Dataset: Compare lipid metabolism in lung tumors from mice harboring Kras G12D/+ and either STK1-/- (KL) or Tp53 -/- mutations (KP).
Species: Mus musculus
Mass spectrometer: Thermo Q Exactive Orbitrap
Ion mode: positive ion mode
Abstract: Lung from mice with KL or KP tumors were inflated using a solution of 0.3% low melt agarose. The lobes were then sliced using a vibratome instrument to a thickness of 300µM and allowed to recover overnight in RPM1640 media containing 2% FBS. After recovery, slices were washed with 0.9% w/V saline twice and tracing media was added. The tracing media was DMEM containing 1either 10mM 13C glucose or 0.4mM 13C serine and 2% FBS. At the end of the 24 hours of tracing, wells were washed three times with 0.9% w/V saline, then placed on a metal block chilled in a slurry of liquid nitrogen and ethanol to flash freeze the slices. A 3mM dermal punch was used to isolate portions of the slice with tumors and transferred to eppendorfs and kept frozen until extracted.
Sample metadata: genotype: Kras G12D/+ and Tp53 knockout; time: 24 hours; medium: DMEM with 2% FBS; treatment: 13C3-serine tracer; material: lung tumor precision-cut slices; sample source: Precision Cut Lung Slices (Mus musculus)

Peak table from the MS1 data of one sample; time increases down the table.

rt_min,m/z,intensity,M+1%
1.45,608.089,7.2e5,19
1.46,309.129,1.1e6,12
1.49,348.070,1.3e6,28
1.49,345.087,1.1e6,22
1.51,515.212,1.1e6,17
1.52,537.194,1.2e6,13
1.54,350.228,1.8e6,-
1.59,396.009,1.0e6,-
1.60,455.964,1.0e6,-
1.60,320.208,9.8e5,21
1.62,268.104,2.3e6,23
1.62,335.105,5.5e5,-
1.63,256.821,2.8e6,-
1.63,254.824,1.9e6,-
1.63,372.737,1.7e6,-
1.63,314.779,1.4e6,-
1.63,374.734,1.3e6,-
1.63,453.967,8.9e5,-
1.63,398.006,6.6e5,-
1.63,550.607,5.6e5,-
1.64,434.690,9.1e5,-
1.64,370.740,8.7e5,-
1.64,316.776,8.1e5,-
1.64,312.782,7.4e5,-
1.64,432.693,1.7e6,-
1.64,258.817,1.6e6,-
1.64,340.047,1.1e6,10
1.64,488.655,1.0e6,-
1.64,492.649,7.4e5,-
1.64,260.027,7.1e5,-
1.65,338.050,3.4e6,-
1.65,430.696,1.7e6,-
1.65,490.652,1.3e6,-
1.65,428.699,7.6e5,-
1.65,506.626,7.4e5,-
1.65,546.613,5.9e5,-
1.66,271.964,1.0e6,-
1.66,446.670,9.5e5,-
1.66,448.667,8.6e5,-
1.66,388.711,8.1e5,-
